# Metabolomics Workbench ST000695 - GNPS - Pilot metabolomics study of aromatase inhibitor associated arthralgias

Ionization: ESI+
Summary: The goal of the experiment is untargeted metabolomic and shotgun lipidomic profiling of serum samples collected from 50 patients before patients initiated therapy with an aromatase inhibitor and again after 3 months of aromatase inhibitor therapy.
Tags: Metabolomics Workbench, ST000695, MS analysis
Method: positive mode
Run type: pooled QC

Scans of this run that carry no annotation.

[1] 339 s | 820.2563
820.2634 100
637.4821 28
761.4778 17
59.0626 13
761.4330 10
184.0693 2

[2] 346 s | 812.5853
754.5340 100
812.5945 42
184.0720 16
752.5104 2
502.3195 2
794.6305 1
754.4717 1

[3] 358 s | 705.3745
184.0734 100
185.0762 31
186.0774 12
687.5701 3
125.0003 2
703.3213 1
86.0978 1

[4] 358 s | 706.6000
184.0736 100
185.0766 44
186.0781 35
688.5652 5
187.0803 4
125.0005 2

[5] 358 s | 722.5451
722.5457 100
693.0118 10
502.4992 10
520.5066 9
462.8001 3
184.0712 2
720.2152 2
703.5667 2
280.2674 2
336.2220 1
185.0756 1
684.0056 1
652.4323 1
638.4347 1
503.4954 1

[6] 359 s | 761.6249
703.5732 100
184.0735 24
761.6232 14

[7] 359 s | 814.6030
756.5527 100
814.6036 18
184.0736 13

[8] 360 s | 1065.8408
703.5714 100
725.5475 63
1065.8456 37
666.4801 19
184.0737 15
704.5594 11
780.5584 7
704.5971 3
542.5051 1
542.4825 1

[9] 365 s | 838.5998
780.5512 100
838.6013 19
184.0736 12

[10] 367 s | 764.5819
706.5355 100
623.5012 51
184.0739 21
337.2739 3
725.5545 1

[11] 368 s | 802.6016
744.5497 100
743.4585 25
619.4673 25
184.0739 17
219.1751 9
220.1780 3
597.4847 3
785.5202 2
780.5539 2
781.5543 2

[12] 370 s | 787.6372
729.5881 100
184.0732 36
727.5651 5
185.0749 3
668.4824 2
186.0782 1
728.4670 1
646.4995 1
744.5648 1

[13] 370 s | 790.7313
369.3509 100
732.5479 92
184.0734 44
404.3875 35
782.5694 16
756.5483 13
780.5526 11
781.5557 11
649.5178 11
757.5541 10
731.4592 8
783.5716 8
607.4711 7
386.3793 3
751.5651 2
752.5882 2
790.7258 2
185.0754 1
732.6185 1

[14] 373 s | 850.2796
355.0701 100
371.1004 75
445.1190 46
815.2111 36
429.0878 35
341.0180 22
281.0508 18
503.1079 13
519.1379 9
297.0812 8
223.0635 7
266.9997 7
577.1241 6
299.0612 5
359.0281 4
415.0367 3
221.0861 3
389.1115 3
593.1550 2
463.1285 2
285.0099 2
149.0461 2
799.1796 2
147.0655 1

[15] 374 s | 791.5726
733.5547 100
184.0736 20
732.5510 11
783.5682 9
369.3524 8
370.3521 8
782.5685 7
758.5516 4
404.3904 3
759.5748 3
757.5422 3
405.3925 3
754.5265 2
185.0757 2
650.5135 2
756.5678 1

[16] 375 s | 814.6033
806.5620 100
756.5510 58
184.0729 30
496.3447 4
550.3253 2
673.5165 1
478.3300 1
125.0006 1

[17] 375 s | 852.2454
852.2462 100
355.0721 18
371.1007 14
357.0687 12
373.0979 11
817.2030 11
356.0706 10
372.0987 8
445.1188 8
794.5707 7
431.0831 6
429.0879 6
447.1184 6
281.0513 5
341.0207 5
446.1217 5
505.1042 4
503.1041 3
282.0502 3
343.0167 3
342.0165 3
521.1514 3
297.0844 2
817.2324 2
184.0725 2
579.1272 2
266.9986 2
221.0836 2

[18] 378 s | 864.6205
806.5654 100
864.6146 16
184.0729 10

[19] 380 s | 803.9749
783.5660 100
782.5617 99
184.0722 58
784.5650 20
758.5647 11
185.0753 5
621.4759 2
745.4706 1

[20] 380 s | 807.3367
184.0725 100
185.0753 14
804.9765 4
124.9993 2

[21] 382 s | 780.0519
759.5682 100
758.5656 71
184.0729 56
760.5715 39
185.0752 6
579.5376 1
721.4697 1

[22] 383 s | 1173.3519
782.5635 100
758.5658 50
806.5627 43
780.5471 12
184.0733 11
804.5406 10
783.5602 8
759.5589 8
781.5447 7
759.5838 6
805.5420 6
830.5527 5
771.5737 3
808.5746 3
721.4643 2
760.5827 2
772.5490 2
807.5809 2
796.5927 1
770.5869 1
828.5479 1
784.5901 1
805.5710 1
808.5484 1
780.5852 1

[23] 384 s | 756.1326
184.0722 100
733.5878 5
86.0974 3
125.0038 2

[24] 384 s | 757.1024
184.0728 100
185.0749 5
125.0004 4
502.3245 3
104.1058 1

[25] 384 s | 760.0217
184.0723 100
185.0753 36
125.0000 8
757.1282 6
86.0979 4
497.3404 2
496.3336 1
186.0774 1
576.5049 1
166.0618 1

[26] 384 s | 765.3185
624.5037 100
623.5060 19
580.5355 12
579.5307 10
623.4838 8
184.0739 7
759.5661 2
455.2916 1
185.0799 1

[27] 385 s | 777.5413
777.5390 100
758.5662 13
502.3280 13
478.3297 10
649.4193 7
575.5052 6
184.0714 5
737.4476 5
737.4358 3
761.5643 2
649.4478 2
760.5825 2
664.2698 1
490.2938 1
759.5175 1
640.2732 1
502.2502 1
760.5583 1
185.0774 1
443.2478 1
575.4731 1

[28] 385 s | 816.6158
758.5651 100
816.6132 17
184.0724 14
806.5640 1
808.5830 1
782.5552 1

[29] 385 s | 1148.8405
758.5643 100
780.5461 39
782.5662 26
1148.8336 22
781.5506 21
759.5676 20
184.0718 8
721.4666 3
597.4738 2
760.5738 2
722.4713 1
783.5502 1

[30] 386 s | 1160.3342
780.5475 100
758.5632 92
1160.3271 65
804.5479 59
782.5588 31
759.5656 20
184.0720 13
781.5530 10
770.5551 9
721.4791 7
768.6031 6
808.5945 4
597.4857 4
830.5524 4
745.4662 4
717.6040 4
746.5783 3
783.5689 3
772.5761 3
720.5579 3
732.5215 3
760.5781 2
766.5738 2
1032.1891 2
721.4514 2
781.5917 2
760.6119 2
808.5629 1

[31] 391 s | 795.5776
579.5331 100
795.5743 54
778.5549 14
184.0733 10
784.5839 8
782.5645 4
781.5508 3
758.5668 3
759.5739 2
654.5527 2
780.5536 2
785.5884 2
786.5876 2
783.5750 2
747.4905 1
185.0758 1
787.5923 1
760.5747 1
606.5509 1
623.4967 1

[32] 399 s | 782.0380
184.0733 100
760.5755 19
759.5699 16
761.5797 8
758.5660 8
185.0769 4
598.4858 3
722.4736 2
731.6006 2
753.5808 2
780.0489 2
125.0007 2
762.5903 2
772.5825 2
773.5893 1
86.0979 1
762.5652 1

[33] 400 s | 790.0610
731.6039 100
184.0730 74
766.5707 16
790.0659 13
785.5847 10
784.5824 10
730.4786 9
772.5864 8
649.5192 8
732.6055 4
186.0806 4
773.5952 4
185.0762 3
758.5719 3
747.4825 3
770.5737 2
786.5933 2
773.5629 2
729.2499 2
187.0807 2
778.5997 2
611.4802 2
759.5508 2
188.0834 2
575.4900 2
623.4962 2
760.5700 2
528.3415 1

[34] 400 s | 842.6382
784.5804 100
842.6331 15
184.0731 11

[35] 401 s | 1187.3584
784.5803 100
1187.3478 41
806.5602 40
772.5812 33
808.5784 30
785.5883 21
758.5656 20
782.5684 13
184.0717 11
759.5677 11
766.5677 11
796.5840 8
797.5818 7
807.5686 7
809.5798 6
786.5797 5
783.5684 4
760.5720 4
773.5820 3
830.5734 3
831.5737 3
767.5773 3
780.5437 3
832.5682 2
810.5775 2
798.5970 2
810.6039 2
781.5485 2

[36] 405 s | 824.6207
766.5670 100
184.0726 24
185.0747 2
810.5898 1
765.4778 1

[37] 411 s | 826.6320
768.5839 100
826.6343 33
184.0733 16
760.5784 3
766.5876 2

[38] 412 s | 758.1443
184.0730 100
124.9995 3
86.0973 2
739.5970 1
185.0733 1

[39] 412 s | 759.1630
184.0734 100
185.0760 8
124.9997 2
86.0972 2

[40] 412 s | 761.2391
184.0727 100
185.0758 9
125.0003 5
86.0981 3
758.1373 3
759.1380 2
496.3382 1

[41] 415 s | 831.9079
811.5955 100
810.5939 100
184.0729 60
773.5809 23
812.5991 10
185.0764 5
786.6036 3
772.5802 2
772.5110 2
648.5087 2
809.5636 2
760.5707 1
831.9191 1
783.5789 1
186.0759 1
86.0975 1

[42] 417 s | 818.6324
760.5805 100
184.0728 33
810.5963 23
808.5786 1
811.6000 1
809.5883 1

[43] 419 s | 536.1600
536.1644 100
281.0509 84
503.1066 36
415.0347 29
519.1367 21
299.0622 19
326.9674 13
341.0159 9
147.0642 9
149.0452 6
221.0844 6
73.0473 3
223.0620 2
265.0220 2
221.0981 2
359.0178 2
207.0332 1
344.9731 1
227.1726 1
248.9872 1
355.0625 1

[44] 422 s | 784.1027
184.0729 100
762.5816 6
761.5811 5
763.5837 4
185.0764 3
124.9995 3
760.5679 2
781.1160 2
760.5984 2
781.5400 1
86.0974 1
765.6406 1
186.0753 1
600.5052 1
765.6171 1
604.5446 1

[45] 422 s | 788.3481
184.0725 100
185.0755 25
186.0774 6
124.9991 4
786.0699 2
86.0972 2
786.5930 1

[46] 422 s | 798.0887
786.5925 100
787.5980 78
184.0729 65
798.0809 23
788.5930 15
749.5087 14
625.5079 11
789.6048 7
750.5010 6
790.5887 6
185.0748 5
626.5279 4
768.5850 4
146.9830 3
604.5344 3
603.5256 3
627.5295 3
502.3265 3
792.5707 2
626.5088 2
792.5962 2
86.0957 2
124.9975 2
792.3423 2
791.6223 2
762.5976 2
750.5271 2
627.5622 1

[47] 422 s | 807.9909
787.6000 100
786.5964 93
184.0726 38
788.5997 20
185.0754 3

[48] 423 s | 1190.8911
786.5950 100
808.5775 46
810.5969 39
1190.8822 30
787.5972 24
809.5793 22
184.0722 9
811.5967 8
760.5800 7
774.5948 4
761.5732 4
749.5054 3
788.6048 3
775.5965 2
800.6190 2
809.6473 2
625.5112 2
784.5704 2
758.5508 2
835.5919 2
784.0737 2
836.5982 1
833.5962 1
834.6112 1
750.4867 1
782.5869 1

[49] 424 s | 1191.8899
786.5952 100
810.5935 50
787.5982 49
811.5981 23
184.0725 9
1191.8872 4
809.5817 3
788.6020 3
808.5760 2
760.5798 2
761.5833 1

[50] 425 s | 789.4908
184.0730 100
185.0760 37
186.0773 25
787.0707 5
187.0802 3
786.5980 3
774.5962 3

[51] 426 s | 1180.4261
786.5968 100
787.5997 93
788.6027 28
184.0732 7
789.6072 1
